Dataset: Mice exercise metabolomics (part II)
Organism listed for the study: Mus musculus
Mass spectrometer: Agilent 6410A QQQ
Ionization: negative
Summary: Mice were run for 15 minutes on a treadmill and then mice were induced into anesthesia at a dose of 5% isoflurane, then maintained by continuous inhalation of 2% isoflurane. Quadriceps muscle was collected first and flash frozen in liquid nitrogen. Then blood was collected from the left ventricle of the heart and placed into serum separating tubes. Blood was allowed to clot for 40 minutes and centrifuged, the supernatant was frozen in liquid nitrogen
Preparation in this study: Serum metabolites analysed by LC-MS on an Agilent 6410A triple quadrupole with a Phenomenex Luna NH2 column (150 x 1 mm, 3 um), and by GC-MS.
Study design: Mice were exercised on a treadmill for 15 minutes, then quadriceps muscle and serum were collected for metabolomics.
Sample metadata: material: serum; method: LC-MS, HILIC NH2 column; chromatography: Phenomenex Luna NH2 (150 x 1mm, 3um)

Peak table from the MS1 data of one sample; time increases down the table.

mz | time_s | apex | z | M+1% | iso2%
257.928 | 2064 | 7.1e2 | - | - | -
194.909 | 2066 | 1.9e3 | - | - | -
197.812 | 2067 | 2.1e3 | - | - | -
198.959 | 2067 | 7.8e2 | - | - | -
199.174 | 2069 | 9.6e2 | - | - | -
177.045 | 2069 | 9.3e2 | - | - | -
160.846 | 2069 | 9.0e2 | - | - | -
195.816 | 2071 | 1.6e3 | - | - | -
325.022 | 2072 | 1.6e3 | - | - | -
287.915 | 2072 | 9.9e2 | - | - | -
330.974 | 2072 | 8.2e2 | - | - | -
274.052 | 2073 | 1.5e3 | - | - | -
160.842 | 2074 | 7.7e2 | - | - | -
334.153 | 2075 | 7.3e2 | - | - | -
176.046 | 2077 | 2.0e3 | - | - | -
193.056 | 2080 | 1.9e3 | - | - | -
234.007 | 2080 | 7.8e2 | - | - | -
311.913 | 2081 | 7.5e2 | - | - | -
157.128 | 2082 | 2.6e3 | - | - | -
209.939 | 2082 | 1.1e3 | - | - | -
121.032 | 2083 | 1.0e3 | - | - | -
136.893 | 2083 | 7.7e2 | - | - | -
143.110 | 2084 | 1.9e3 | - | - | -
234.923 | 2084 | 1.4e3 | - | - | -
388.821 | 2084 | 7.1e2 | - | - | -
325.026 | 2085 | 1.4e3 | - | - | -
225.081 | 2085 | 7.1e2 | - | - | -
234.004 | 2086 | 7.8e2 | - | - | -
327.025 | 2088 | 7.4e2 | - | - | -
176.049 | 2090 | 1.9e3 | - | - | -
365.032 | 2090 | 7.1e2 | - | - | -
162.842 | 2091 | 9.9e2 | - | - | -
160.844 | 2091 | 7.8e2 | - | - | -
287.912 | 2092 | 1.1e3 | - | - | -
176.045 | 2093 | 2.3e3 | - | - | -
234.927 | 2096 | 1.4e3 | - | - | -
